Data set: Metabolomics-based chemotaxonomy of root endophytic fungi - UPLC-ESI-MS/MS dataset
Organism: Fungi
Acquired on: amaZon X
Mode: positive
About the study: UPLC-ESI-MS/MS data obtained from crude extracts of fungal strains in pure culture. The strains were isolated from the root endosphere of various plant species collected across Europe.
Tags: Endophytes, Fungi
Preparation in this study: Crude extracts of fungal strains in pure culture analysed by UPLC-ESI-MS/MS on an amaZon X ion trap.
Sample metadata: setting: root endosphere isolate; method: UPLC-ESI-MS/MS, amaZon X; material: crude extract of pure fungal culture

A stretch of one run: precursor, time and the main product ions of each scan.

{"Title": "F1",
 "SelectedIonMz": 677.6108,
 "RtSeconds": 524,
 "peak_list": [[437.004, 5], [439.074, 62], [440.065, 16], [441.119, 13], [441.960, 5], [453.140, 24], [454.960, 4], [463.978, 6], [471.136, 100], [472.133, 30], [472.990, 7], [485.931, 5], [502.897, 5], [513.116, 4], [557.315, 5], [563.137, 5], [637.067, 6], [639.412, 6], [641.322, 6], [642.358, 6], [643.301, 5], [651.295, 5], [657.292, 18], [658.313, 8], [659.305, 23], [659.980, 4], [660.343, 11], [660.484, 5]]}

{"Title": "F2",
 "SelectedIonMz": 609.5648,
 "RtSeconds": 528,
 "peak_list": [[198.928, 8], [249.988, 15], [264.917, 100], [265.887, 16], [367.063, 10], [371.022, 9], [385.990, 9], [401.052, 18], [407.022, 9], [410.178, 14], [412.897, 10], [430.797, 14], [438.928, 9], [470.040, 9], [478.118, 19], [495.296, 8], [495.984, 10], [506.835, 12], [537.177, 27], [548.026, 10], [565.302, 17], [575.290, 20], [579.020, 8], [589.140, 34], [590.341, 10], [591.165, 57], [592.170, 23], [595.898, 11]]}

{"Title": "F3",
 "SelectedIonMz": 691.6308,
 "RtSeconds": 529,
 "peak_list": [[319.085, 17], [437.026, 16], [439.079, 74], [453.128, 100], [454.006, 36], [455.054, 22], [456.120, 16], [469.120, 41], [470.045, 16], [504.183, 27], [533.280, 19], [548.261, 15], [549.416, 71], [551.244, 32], [577.384, 21], [606.250, 16], [623.192, 40], [628.193, 24], [633.581, 18], [643.055, 15], [655.369, 20], [661.373, 21], [671.177, 41], [671.432, 26], [672.214, 31], [673.082, 22], [673.268, 52], [674.283, 18]]}

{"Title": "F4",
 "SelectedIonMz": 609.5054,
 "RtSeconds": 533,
 "peak_list": [[246.865, 6], [247.938, 2], [264.932, 100], [265.907, 8], [266.099, 3], [294.959, 2], [302.925, 3], [367.053, 9], [385.035, 7], [410.143, 2], [416.913, 13], [433.274, 4], [462.177, 3], [463.085, 2], [491.053, 4], [495.991, 2], [543.022, 2], [551.257, 4], [551.804, 2], [555.335, 2], [572.051, 3], [578.157, 2], [579.217, 3], [581.188, 2], [589.161, 4], [590.270, 3], [591.167, 19], [593.255, 5]]}

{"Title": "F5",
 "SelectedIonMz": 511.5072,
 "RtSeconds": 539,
 "peak_list": [[142.115, 10], [168.978, 100], [169.962, 8], [182.991, 11], [195.084, 6], [251.209, 11], [255.961, 7], [276.772, 7], [318.842, 11], [327.084, 5], [330.709, 6], [372.990, 7], [376.241, 8], [387.991, 5], [411.367, 9], [434.991, 12], [447.147, 6], [452.940, 7], [463.961, 9], [467.866, 8], [471.398, 8], [475.928, 7], [480.485, 7], [491.027, 14], [492.053, 6], [492.898, 5], [493.227, 9], [494.158, 24]]}

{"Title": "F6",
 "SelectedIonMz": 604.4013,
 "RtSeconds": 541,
 "peak_list": [[169.074, 12], [189.080, 14], [191.105, 27], [205.776, 11], [225.079, 37], [253.068, 11], [281.039, 98], [282.165, 18], [291.134, 15], [299.135, 22], [308.979, 100], [325.034, 20], [327.058, 100], [328.040, 20], [343.035, 14], [345.009, 12], [348.897, 12], [491.116, 11], [498.991, 13], [551.170, 11], [562.854, 16], [567.179, 16], [569.201, 10], [583.766, 20], [584.067, 11], [584.618, 12], [586.152, 26], [587.084, 13]]}

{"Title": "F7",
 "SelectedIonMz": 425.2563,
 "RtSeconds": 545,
 "peak_list": [[168.947, 8], [183.015, 20], [210.989, 45], [212.014, 8], [213.001, 7], [218.991, 8], [237.023, 7], [251.172, 15], [263.018, 13], [265.044, 9], [266.044, 7], [277.103, 10], [283.040, 10], [285.014, 7], [290.994, 7], [293.049, 52], [294.080, 9], [301.002, 13], [307.057, 8], [319.004, 17], [327.142, 8], [337.096, 8], [389.099, 100], [390.071, 23], [405.032, 28], [406.021, 8], [407.060, 54], [408.185, 13]]}

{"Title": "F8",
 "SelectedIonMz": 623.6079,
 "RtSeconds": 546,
 "peak_list": [[272.947, 23], [281.208, 13], [291.031, 19], [368.922, 51], [392.854, 24], [393.947, 12], [395.040, 14], [403.053, 12], [422.996, 72], [424.075, 21], [440.927, 12], [441.115, 20], [477.119, 42], [482.915, 13], [495.093, 72], [496.061, 19], [504.108, 34], [538.929, 15], [551.102, 100], [552.099, 24], [569.136, 84], [570.188, 48], [603.304, 17], [604.113, 39], [605.148, 70], [605.527, 13], [606.084, 13], [607.234, 23]]}

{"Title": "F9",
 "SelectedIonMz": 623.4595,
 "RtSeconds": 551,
 "peak_list": [[225.053, 34], [260.963, 44], [299.154, 39], [350.991, 30], [366.104, 38], [384.990, 47], [392.946, 40], [406.834, 36], [423.019, 87], [442.154, 39], [451.960, 68], [456.246, 44], [483.004, 34], [495.171, 35], [505.804, 36], [541.022, 32], [551.036, 100], [570.201, 40], [577.240, 37], [578.044, 45], [582.717, 31], [585.084, 40], [586.167, 72], [594.116, 36], [603.212, 87], [604.194, 35], [605.262, 51], [606.397, 63]]}

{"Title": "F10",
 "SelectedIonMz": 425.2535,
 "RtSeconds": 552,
 "peak_list": [[211.042, 26], [212.928, 18], [229.037, 25], [230.179, 23], [232.844, 24], [238.991, 16], [242.992, 20], [255.048, 25], [263.960, 27], [264.827, 19], [266.945, 44], [269.991, 16], [274.960, 18], [307.063, 17], [309.028, 17], [310.024, 23], [320.027, 23], [332.116, 17], [337.011, 19], [349.014, 61], [365.049, 16], [379.147, 33], [388.960, 28], [389.933, 23], [390.130, 22], [405.057, 33], [407.144, 100], [408.022, 23]]}

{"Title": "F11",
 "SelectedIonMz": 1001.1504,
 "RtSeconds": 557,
 "peak_list": [[287.080, 18], [307.069, 14], [332.070, 13], [352.110, 13], [369.095, 13], [386.072, 17], [400.152, 22], [403.114, 14], [417.105, 23], [431.049, 23], [439.148, 24], [445.076, 17], [457.136, 47], [499.122, 15], [516.213, 13], [586.324, 17], [604.355, 18], [640.349, 32], [641.352, 50], [642.382, 17], [717.448, 15], [883.571, 23], [901.648, 100], [902.586, 62], [964.663, 19], [965.668, 18], [982.695, 57], [983.705, 36]]}

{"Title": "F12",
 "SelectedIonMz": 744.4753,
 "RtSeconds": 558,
 "peak_list": [[291.023, 22], [318.069, 46], [383.956, 100], [418.984, 46], [499.997, 22], [522.016, 22], [538.047, 23], [540.082, 21], [544.272, 35], [592.244, 26], [625.991, 29], [638.960, 28], [661.226, 38], [664.356, 27], [665.491, 21], [673.092, 21], [683.035, 21], [684.362, 53], [699.248, 46], [701.162, 25], [706.094, 38], [707.231, 22], [712.550, 23], [725.336, 71], [726.320, 83], [727.297, 60], [733.523, 21], [739.367, 26]]}

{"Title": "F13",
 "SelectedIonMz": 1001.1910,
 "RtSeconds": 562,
 "peak_list": [[287.050, 18], [307.278, 20], [325.001, 17], [343.084, 31], [369.097, 18], [386.151, 23], [403.063, 24], [417.132, 31], [421.071, 29], [431.038, 49], [439.122, 42], [445.077, 20], [457.142, 30], [499.269, 26], [516.243, 30], [544.245, 40], [604.318, 25], [640.284, 45], [641.361, 74], [672.375, 48], [717.497, 27], [884.661, 20], [901.621, 100], [902.561, 57], [980.387, 21], [981.221, 19], [982.660, 87], [983.671, 41]]}

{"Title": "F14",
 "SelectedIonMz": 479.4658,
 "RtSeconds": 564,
 "peak_list": [[182.115, 19], [208.209, 15], [223.053, 14], [241.021, 18], [297.022, 18], [307.803, 24], [323.115, 17], [326.981, 39], [332.004, 24], [370.993, 100], [388.876, 32], [405.115, 20], [413.992, 41], [415.053, 16], [420.397, 28], [424.310, 23], [439.055, 17], [446.866, 28], [450.491, 20], [458.236, 44], [458.772, 22], [459.179, 96], [460.119, 29], [460.712, 49], [460.969, 31], [461.205, 15], [462.040, 35], [463.111, 28]]}

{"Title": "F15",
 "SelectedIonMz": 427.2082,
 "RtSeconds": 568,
 "peak_list": [[147.038, 9], [191.004, 11], [211.015, 14], [213.115, 6], [225.004, 8], [229.021, 8], [243.097, 10], [255.019, 8], [262.994, 10], [264.953, 11], [267.156, 13], [271.053, 7], [302.894, 7], [304.991, 7], [319.023, 10], [322.104, 10], [339.055, 18], [369.136, 37], [370.025, 13], [389.064, 20], [389.281, 8], [390.155, 7], [391.139, 41], [392.002, 7], [397.159, 23], [407.193, 11], [409.114, 100], [410.141, 23]]}

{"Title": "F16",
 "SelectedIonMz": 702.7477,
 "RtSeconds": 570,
 "peak_list": [[293.897, 3], [307.084, 3], [309.055, 5], [345.084, 4], [409.085, 3], [418.178, 3], [432.053, 3], [453.123, 6], [481.022, 4], [498.137, 100], [499.137, 25], [510.063, 3], [518.054, 3], [521.240, 4], [559.178, 3], [588.303, 3], [610.272, 3], [642.366, 7], [647.542, 3], [650.084, 3], [656.152, 4], [667.336, 6], [682.143, 5], [682.676, 5], [683.262, 13], [684.130, 5], [684.408, 9], [685.353, 6]]}

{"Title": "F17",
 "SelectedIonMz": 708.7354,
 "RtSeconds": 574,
 "peak_list": [[239.043, 5], [277.077, 26], [278.164, 5], [321.040, 15], [343.036, 7], [352.966, 4], [363.908, 5], [397.021, 6], [419.025, 16], [440.952, 4], [499.219, 6], [559.300, 4], [579.273, 15], [623.276, 8], [624.241, 7], [641.173, 7], [647.337, 4], [663.393, 7], [671.125, 4], [679.331, 4], [686.620, 5], [688.145, 6], [689.141, 4], [690.264, 12], [690.919, 5], [691.430, 100], [692.101, 8], [692.385, 30]]}

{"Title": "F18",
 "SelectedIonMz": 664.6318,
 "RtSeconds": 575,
 "peak_list": [[191.013, 3], [221.048, 3], [233.105, 4], [277.104, 17], [299.041, 3], [309.038, 7], [321.033, 9], [322.961, 3], [397.031, 3], [439.064, 3], [491.215, 3], [495.142, 8], [515.028, 3], [523.757, 3], [535.121, 11], [535.933, 3], [551.160, 13], [552.179, 4], [559.243, 9], [560.237, 3], [607.323, 25], [608.246, 4], [644.054, 3], [644.370, 3], [644.985, 4], [645.247, 3], [647.349, 100], [648.379, 13]]}

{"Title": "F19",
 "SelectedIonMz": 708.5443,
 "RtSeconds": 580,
 "peak_list": [[234.988, 21], [235.989, 14], [277.014, 23], [278.031, 19], [321.078, 18], [369.895, 10], [435.043, 14], [461.335, 11], [471.071, 11], [481.137, 18], [497.002, 13], [515.230, 11], [546.239, 13], [566.448, 11], [579.258, 11], [588.335, 14], [595.024, 15], [603.371, 12], [618.132, 14], [671.339, 15], [687.206, 17], [688.306, 28], [689.076, 17], [689.311, 27], [690.192, 12], [691.420, 100], [692.352, 30], [706.364, 22]]}

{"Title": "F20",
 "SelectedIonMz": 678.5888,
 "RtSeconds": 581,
 "peak_list": [[234.885, 15], [268.949, 15], [277.103, 100], [278.941, 17], [280.865, 14], [316.029, 14], [316.767, 14], [321.046, 30], [323.005, 18], [373.750, 18], [441.012, 24], [455.061, 96], [456.141, 38], [529.121, 19], [549.008, 13], [549.239, 20], [549.960, 15], [559.153, 21], [562.000, 16], [582.494, 15], [609.170, 18], [631.054, 13], [658.771, 17], [659.150, 45], [659.359, 30], [660.319, 37], [661.234, 59], [661.433, 30]]}

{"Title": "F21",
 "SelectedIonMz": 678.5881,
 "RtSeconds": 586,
 "peak_list": [[190.887, 39], [225.991, 26], [252.928, 30], [307.991, 26], [334.991, 30], [383.084, 30], [389.147, 26], [435.039, 28], [440.001, 45], [440.986, 28], [441.276, 25], [453.245, 39], [455.106, 37], [456.138, 100], [472.023, 43], [495.304, 27], [523.116, 28], [554.088, 33], [567.115, 29], [613.053, 31], [627.116, 27], [655.209, 26], [658.393, 59], [659.127, 86], [659.397, 47], [660.383, 31], [661.250, 64], [661.433, 61]]}

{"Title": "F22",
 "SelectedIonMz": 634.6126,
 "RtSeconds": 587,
 "peak_list": [[242.967, 77], [277.123, 83], [289.022, 43], [309.925, 56], [336.045, 70], [357.071, 39], [383.022, 38], [420.066, 38], [451.805, 38], [472.135, 35], [477.869, 63], [529.053, 56], [530.133, 71], [562.962, 38], [573.991, 84], [582.094, 36], [585.178, 55], [587.180, 36], [588.234, 38], [588.981, 58], [592.086, 51], [597.200, 37], [614.143, 100], [614.390, 50], [615.252, 87], [616.115, 50], [617.156, 74], [617.328, 36]]}

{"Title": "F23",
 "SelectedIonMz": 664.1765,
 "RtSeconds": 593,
 "peak_list": [[191.088, 13], [328.134, 27], [440.945, 20], [442.119, 29], [470.096, 14], [495.188, 24], [496.148, 14], [497.992, 12], [523.467, 83], [551.212, 77], [552.231, 38], [566.303, 13], [581.300, 29], [589.231, 35], [590.314, 25], [593.173, 13], [596.202, 15], [607.239, 100], [607.846, 14], [608.294, 33], [616.410, 14], [626.148, 73], [627.066, 21], [644.245, 59], [645.169, 31], [646.824, 12], [647.310, 47], [648.417, 16]]}

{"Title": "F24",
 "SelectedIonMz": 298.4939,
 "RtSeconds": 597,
 "peak_list": [[149.021, 9], [236.959, 17], [240.741, 100], [265.240, 43], [271.210, 16], [294.959, 14]]}

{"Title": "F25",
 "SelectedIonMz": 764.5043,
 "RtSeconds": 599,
 "peak_list": [[343.161, 12], [352.178, 12], [370.062, 12], [403.209, 14], [404.118, 14], [406.087, 11], [422.094, 71], [424.097, 100], [432.052, 14], [528.308, 14], [553.334, 10], [572.256, 10], [577.515, 60], [578.423, 45], [599.242, 15], [639.897, 9], [651.304, 9], [666.209, 12], [678.227, 9], [693.116, 12], [728.505, 27], [735.264, 11], [740.242, 15], [744.402, 49], [745.333, 38], [746.315, 39], [746.539, 18], [747.411, 24]]}

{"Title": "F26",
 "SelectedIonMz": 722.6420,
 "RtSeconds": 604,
 "peak_list": [[234.978, 5], [247.004, 4], [264.971, 3], [283.063, 4], [283.341, 3], [289.082, 3], [291.127, 20], [298.964, 7], [308.986, 4], [332.835, 3], [335.020, 20], [342.901, 4], [353.051, 5], [395.209, 4], [441.131, 3], [469.224, 3], [485.164, 4], [579.199, 6], [605.959, 3], [661.336, 9], [662.222, 3], [685.415, 5], [702.420, 10], [703.095, 3], [703.470, 5], [704.741, 6], [705.418, 100], [706.378, 44]]}

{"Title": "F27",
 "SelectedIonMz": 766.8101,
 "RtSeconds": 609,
 "peak_list": [[235.038, 6], [247.104, 5], [255.049, 2], [265.012, 4], [279.023, 3], [289.174, 2], [291.105, 22], [292.099, 3], [298.798, 2], [299.084, 2], [309.067, 3], [317.139, 3], [335.034, 13], [343.138, 2], [353.013, 5], [387.114, 2], [397.043, 2], [416.130, 13], [441.182, 4], [617.367, 3], [623.214, 3], [661.314, 5], [705.333, 5], [705.543, 3], [706.446, 2], [748.831, 6], [749.424, 100], [750.371, 30]]}

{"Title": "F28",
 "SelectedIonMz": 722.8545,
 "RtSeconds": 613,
 "peak_list": [[208.885, 2], [221.036, 3], [234.926, 4], [247.124, 3], [278.899, 3], [291.119, 14], [299.018, 3], [309.071, 2], [317.105, 5], [334.831, 5], [335.073, 10], [336.028, 3], [353.014, 4], [396.666, 2], [397.017, 7], [404.302, 2], [485.154, 4], [491.063, 2], [513.316, 2], [529.137, 3], [573.270, 2], [579.256, 5], [617.256, 7], [661.360, 5], [662.454, 2], [704.860, 5], [705.406, 100], [706.390, 39]]}

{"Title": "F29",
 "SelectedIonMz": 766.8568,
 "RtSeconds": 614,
 "peak_list": [[247.081, 6], [248.084, 4], [255.014, 3], [291.052, 17], [291.263, 6], [292.136, 9], [309.041, 5], [317.041, 3], [323.148, 3], [335.127, 15], [352.796, 4], [353.024, 3], [361.866, 3], [378.956, 5], [387.141, 3], [416.054, 5], [420.108, 3], [529.193, 7], [579.116, 3], [623.326, 7], [631.210, 3], [662.379, 6], [728.400, 6], [731.485, 3], [748.599, 4], [749.398, 100], [750.358, 27], [750.541, 7]]}

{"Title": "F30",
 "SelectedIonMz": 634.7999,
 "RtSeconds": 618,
 "peak_list": [[176.982, 2], [191.025, 1], [234.921, 3], [247.101, 3], [255.128, 2], [265.028, 2], [267.221, 2], [278.934, 2], [289.093, 1], [291.109, 15], [292.205, 2], [299.036, 4], [304.990, 2], [309.053, 2], [317.084, 5], [335.082, 14], [335.773, 3], [403.038, 2], [447.041, 2], [491.127, 7], [492.151, 2], [529.222, 5], [573.306, 2], [574.266, 3], [616.330, 2], [616.560, 2], [617.308, 100], [618.299, 20]]}

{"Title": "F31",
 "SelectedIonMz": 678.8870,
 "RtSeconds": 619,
 "peak_list": [[220.859, 2], [235.054, 4], [247.035, 4], [255.106, 2], [291.077, 18], [292.060, 4], [292.266, 2], [299.035, 2], [308.992, 3], [317.061, 3], [335.059, 6], [336.052, 2], [352.992, 2], [396.914, 2], [441.101, 2], [447.222, 2], [453.086, 2], [454.125, 8], [472.125, 7], [513.177, 2], [535.140, 5], [536.176, 3], [573.237, 6], [617.301, 6], [660.576, 2], [661.379, 100], [661.984, 4], [662.327, 21]]}

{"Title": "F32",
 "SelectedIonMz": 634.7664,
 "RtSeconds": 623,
 "peak_list": [[177.122, 1], [220.997, 3], [234.993, 2], [247.093, 4], [254.987, 2], [279.027, 2], [291.101, 12], [292.083, 1], [299.091, 4], [317.165, 1], [323.023, 1], [335.108, 9], [335.970, 2], [403.051, 1], [447.077, 1], [485.107, 1], [491.145, 9], [492.121, 1], [529.178, 5], [530.192, 1], [573.278, 4], [574.280, 1], [617.327, 100], [618.329, 20]]}

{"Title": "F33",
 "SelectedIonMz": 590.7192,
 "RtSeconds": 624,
 "peak_list": [[174.950, 1], [177.005, 3], [235.026, 3], [247.068, 2], [252.954, 1], [254.992, 2], [291.083, 15], [292.198, 2], [299.075, 1], [334.940, 2], [335.111, 1], [335.846, 1], [378.340, 2], [446.729, 1], [447.053, 11], [448.156, 2], [485.128, 2], [529.215, 1], [530.184, 1], [572.702, 3], [573.265, 100], [574.249, 25]]}

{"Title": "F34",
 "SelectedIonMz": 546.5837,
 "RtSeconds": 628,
 "peak_list": [[177.010, 1], [208.949, 1], [221.073, 1], [291.071, 3], [315.060, 2], [334.691, 1], [335.084, 4], [403.053, 11], [403.996, 3], [441.105, 3], [529.218, 100], [530.192, 26]]}

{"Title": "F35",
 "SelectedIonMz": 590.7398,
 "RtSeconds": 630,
 "peak_list": [[177.030, 3], [209.116, 1], [218.935, 1], [221.034, 1], [235.082, 5], [255.020, 2], [279.015, 2], [290.783, 1], [291.093, 13], [292.128, 5], [299.065, 2], [309.074, 2], [315.064, 1], [317.117, 2], [322.970, 3], [332.961, 1], [335.025, 5], [361.147, 1], [378.714, 1], [447.010, 7], [448.094, 2], [485.082, 3], [529.235, 3], [553.116, 1], [572.564, 2], [573.250, 100], [573.845, 2], [574.241, 23]]}

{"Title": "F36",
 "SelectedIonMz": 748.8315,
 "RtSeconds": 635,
 "peak_list": [[281.113, 3], [299.166, 6], [309.085, 4], [327.121, 5], [368.140, 4], [386.101, 8], [387.062, 4], [404.119, 88], [405.106, 22], [414.087, 9], [416.088, 100], [417.130, 16], [480.213, 3], [492.200, 3], [508.129, 4], [509.084, 4], [526.211, 4], [684.453, 4], [685.466, 3], [694.530, 2], [712.500, 25], [713.497, 9], [727.402, 3], [729.441, 5], [730.463, 46], [731.462, 16], [742.472, 4], [743.359, 2]]}

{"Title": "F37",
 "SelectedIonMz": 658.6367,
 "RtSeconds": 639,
 "peak_list": [[282.041, 5], [283.036, 1], [285.167, 4], [338.039, 3], [374.147, 2], [412.023, 2], [453.141, 15], [454.174, 5], [455.115, 11], [566.207, 3], [567.058, 1], [567.387, 3], [582.285, 2], [583.415, 2], [584.326, 69], [585.320, 20], [610.083, 1], [610.419, 2], [611.232, 2], [638.414, 10], [639.406, 3], [640.370, 100], [640.906, 7], [641.320, 40]]}

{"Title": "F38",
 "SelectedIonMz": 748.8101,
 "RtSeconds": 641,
 "peak_list": [[309.035, 11], [309.337, 12], [326.987, 11], [344.018, 10], [352.170, 10], [404.134, 80], [405.171, 35], [406.104, 68], [407.076, 26], [416.112, 100], [548.071, 12], [556.161, 14], [596.228, 12], [597.119, 20], [661.237, 10], [669.305, 12], [684.428, 12], [695.328, 13], [700.334, 16], [703.342, 12], [712.490, 24], [724.764, 11], [728.324, 13], [728.518, 19], [729.403, 48], [730.462, 98], [731.479, 39], [737.777, 10]]}

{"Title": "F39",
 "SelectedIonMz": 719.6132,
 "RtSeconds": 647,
 "peak_list": [[309.169, 12], [323.001, 19], [451.090, 13], [471.111, 40], [487.102, 39], [495.229, 12], [497.081, 15], [513.220, 52], [514.253, 15], [527.122, 18], [529.067, 30], [577.452, 40], [578.418, 15], [579.533, 13], [637.307, 16], [647.373, 26], [665.332, 16], [671.295, 36], [672.378, 20], [673.426, 31], [683.353, 39], [684.388, 21], [691.455, 66], [692.391, 21], [699.487, 12], [700.418, 15], [701.397, 100], [702.413, 49]]}

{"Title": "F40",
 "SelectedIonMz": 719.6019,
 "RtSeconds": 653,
 "peak_list": [[207.057, 13], [443.200, 11], [471.106, 48], [483.109, 15], [487.073, 11], [497.113, 19], [498.100, 9], [511.194, 8], [513.167, 51], [525.216, 9], [529.161, 9], [577.144, 10], [577.473, 34], [578.516, 18], [579.430, 9], [665.305, 19], [671.387, 24], [672.242, 11], [673.363, 14], [674.366, 14], [683.386, 46], [684.362, 20], [691.421, 57], [692.336, 14], [699.368, 20], [700.397, 13], [701.409, 100], [702.446, 24]]}

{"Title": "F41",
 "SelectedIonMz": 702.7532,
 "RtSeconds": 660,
 "peak_list": [[295.026, 12], [297.147, 14], [323.052, 17], [325.146, 16], [327.927, 14], [360.106, 16], [452.132, 35], [464.104, 12], [480.167, 37], [492.112, 22], [493.063, 13], [495.164, 20], [496.085, 13], [503.170, 72], [509.125, 12], [517.288, 12], [566.317, 16], [578.147, 31], [638.445, 29], [665.367, 18], [666.472, 30], [667.372, 23], [681.315, 14], [682.526, 17], [682.796, 13], [683.373, 68], [684.437, 100], [685.419, 67]]}

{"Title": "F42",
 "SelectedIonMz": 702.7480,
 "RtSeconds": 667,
 "peak_list": [[207.094, 15], [237.053, 15], [360.069, 17], [367.084, 14], [370.954, 22], [410.022, 14], [469.133, 15], [472.987, 15], [480.015, 13], [503.172, 53], [504.103, 12], [511.168, 13], [578.174, 18], [619.285, 12], [621.495, 13], [647.291, 21], [655.572, 12], [665.322, 39], [666.462, 25], [667.318, 12], [673.388, 22], [673.550, 13], [682.607, 16], [683.387, 100], [683.958, 16], [684.397, 70], [685.303, 86], [686.328, 25]]}

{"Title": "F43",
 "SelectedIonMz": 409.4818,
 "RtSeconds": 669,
 "peak_list": [[185.051, 16], [194.919, 11], [207.116, 10], [213.028, 35], [226.965, 12], [235.991, 17], [265.027, 16], [266.073, 16], [267.031, 100], [268.037, 41], [268.900, 16], [269.095, 15], [275.119, 11], [283.204, 10], [291.025, 15], [294.022, 12], [295.027, 23], [306.979, 23], [307.137, 14], [309.014, 16], [310.075, 10], [311.111, 15], [321.071, 30], [322.201, 16], [337.019, 12], [363.013, 15], [389.244, 11], [391.122, 39]]}

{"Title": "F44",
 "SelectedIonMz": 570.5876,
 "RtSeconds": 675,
 "peak_list": [[176.865, 9], [177.077, 8], [183.058, 5], [265.872, 3], [271.013, 4], [283.123, 8], [313.178, 4], [315.083, 6], [327.031, 21], [331.900, 4], [348.968, 4], [370.022, 4], [371.021, 62], [372.049, 22], [465.173, 4], [478.178, 4], [483.960, 3], [490.084, 6], [527.084, 3], [533.211, 5], [534.776, 5], [536.053, 4], [547.748, 4], [551.054, 9], [552.932, 9], [553.299, 100], [554.005, 16], [554.288, 16]]}

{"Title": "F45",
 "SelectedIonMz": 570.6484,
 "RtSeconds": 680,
 "peak_list": [[177.042, 4], [221.015, 2], [265.066, 2], [267.137, 1], [270.922, 5], [271.101, 1], [272.056, 1], [282.964, 3], [308.965, 2], [315.055, 4], [327.071, 2], [364.773, 1], [371.012, 27], [372.036, 4], [447.028, 1], [464.535, 2], [465.125, 2], [466.124, 1], [489.141, 1], [509.233, 3], [532.928, 2], [552.340, 2], [553.290, 100], [554.265, 25]]}

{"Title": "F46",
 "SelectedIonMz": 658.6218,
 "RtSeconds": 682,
 "peak_list": [[199.022, 5], [309.116, 3], [370.999, 4], [394.092, 3], [444.898, 5], [453.032, 24], [454.070, 13], [455.173, 3], [458.334, 3], [458.662, 4], [459.079, 33], [475.291, 4], [496.163, 5], [541.991, 4], [545.100, 4], [553.318, 4], [576.978, 4], [587.368, 4], [595.992, 3], [618.835, 3], [629.118, 4], [638.247, 4], [639.172, 10], [639.404, 5], [640.358, 100], [641.281, 48], [641.455, 5], [642.373, 24]]}

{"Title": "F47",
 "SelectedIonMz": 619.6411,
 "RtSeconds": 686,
 "peak_list": [[238.979, 2], [265.000, 3], [309.041, 1], [455.194, 2], [499.237, 100], [500.240, 24], [501.307, 3], [515.314, 2], [539.267, 11], [540.282, 2], [599.252, 5], [600.285, 2]]}

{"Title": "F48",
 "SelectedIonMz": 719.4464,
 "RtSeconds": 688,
 "peak_list": [[392.008, 12], [460.048, 13], [471.086, 13], [485.125, 14], [493.038, 12], [495.091, 13], [511.125, 13], [525.097, 22], [527.119, 16], [529.160, 22], [543.236, 44], [577.456, 93], [578.440, 35], [599.293, 32], [637.311, 16], [647.341, 14], [663.263, 18], [671.407, 20], [681.323, 27], [682.345, 15], [683.396, 36], [684.228, 13], [689.415, 16], [691.395, 28], [699.398, 62], [700.281, 17], [701.379, 100], [702.415, 22]]}

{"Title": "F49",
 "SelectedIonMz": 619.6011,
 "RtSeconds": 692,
 "peak_list": [[189.053, 2], [265.104, 2], [274.943, 2], [291.991, 4], [450.209, 3], [499.222, 100], [500.170, 21], [501.051, 3], [501.276, 2], [506.772, 3], [515.261, 3], [516.209, 2], [538.245, 3], [539.253, 7], [540.296, 5], [543.158, 7], [544.168, 4], [545.233, 4], [551.143, 3], [554.897, 2], [558.365, 2], [561.156, 2], [562.303, 3], [577.127, 4], [588.530, 3], [599.298, 23], [600.269, 6], [602.350, 6]]}

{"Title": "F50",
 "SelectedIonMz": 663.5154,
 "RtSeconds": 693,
 "peak_list": [[362.918, 1], [395.056, 1], [439.126, 2], [495.119, 2], [499.216, 3], [500.210, 1], [523.429, 18], [543.299, 100], [544.276, 22], [545.243, 6], [551.275, 3], [552.312, 3], [583.272, 6], [584.345, 1], [600.553, 1], [607.270, 6], [608.433, 1], [627.179, 1], [643.206, 2], [646.184, 1], [661.330, 2]]}

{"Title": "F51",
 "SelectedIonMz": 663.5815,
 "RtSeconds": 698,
 "peak_list": [[283.112, 10], [403.051, 4], [456.160, 4], [457.999, 4], [476.272, 4], [481.020, 4], [481.269, 3], [495.054, 9], [496.134, 8], [499.343, 5], [523.326, 72], [529.037, 4], [543.319, 100], [544.308, 12], [551.258, 26], [551.959, 8], [552.259, 5], [581.137, 4], [582.407, 4], [583.249, 6], [607.388, 28], [608.239, 6], [621.434, 4], [625.426, 3], [639.678, 3], [640.616, 4], [643.147, 11], [644.605, 8]]}
